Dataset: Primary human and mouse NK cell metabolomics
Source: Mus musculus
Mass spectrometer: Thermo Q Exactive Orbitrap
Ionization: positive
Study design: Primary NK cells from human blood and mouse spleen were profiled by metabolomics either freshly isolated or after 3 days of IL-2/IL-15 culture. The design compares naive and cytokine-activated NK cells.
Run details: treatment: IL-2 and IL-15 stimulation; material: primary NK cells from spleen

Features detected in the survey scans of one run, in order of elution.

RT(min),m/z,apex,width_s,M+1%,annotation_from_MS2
23.17,328.202,2.9e4,16,-,
23.17,286.274,2.8e4,16,-,
23.17,342.217,2.8e4,16,-,
23.17,288.180,2.6e4,20,-,
23.17,304.175,2.3e4,16,-,
23.17,277.154,2.2e4,20,-,
23.17,227.175,2.2e4,16,-,
23.17,213.185,2.1e4,14,-,
23.17,225.185,2.1e4,16,-,
23.20,196.133,2.3e5,18,11,C11H18NO2+
23.20,149.023,1.2e5,18,10,
23.20,123.081,1.2e5,18,8,
23.20,178.123,1.1e5,14,12,
23.20,199.144,1.1e5,16,10,C10H19N2O2+
23.20,182.154,1.1e5,16,13,C11H20NO+
23.20,436.342,1.1e5,16,-,
23.20,230.248,9.4e4,14,15,
23.20,255.206,9.1e4,12,15,
23.20,192.102,4.6e4,14,-,
23.20,212.128,3.9e4,25,-,
23.20,290.269,3.7e4,14,-,
23.20,239.164,3.1e4,16,-,
23.20,155.107,3.1e4,18,-,
23.20,181.122,3.0e4,18,-,
23.20,228.196,2.9e4,14,-,
23.20,137.096,2.8e4,20,-,
23.20,87.092,2.8e4,16,-,
23.20,257.164,2.7e4,16,-,
23.20,258.279,2.7e4,16,-,
23.20,243.149,2.7e4,16,-,
23.20,254.175,2.7e4,18,-,
23.20,261.160,2.5e4,16,-,
23.20,197.154,2.4e4,14,-,
23.20,223.096,2.4e4,16,-,
23.20,276.196,2.3e4,16,-,
23.20,169.122,2.2e4,18,-,
23.20,199.169,2.2e4,16,-,
23.20,272.258,2.2e4,14,-,
23.20,213.148,2.1e4,16,-,
23.20,270.170,2.0e4,18,-,
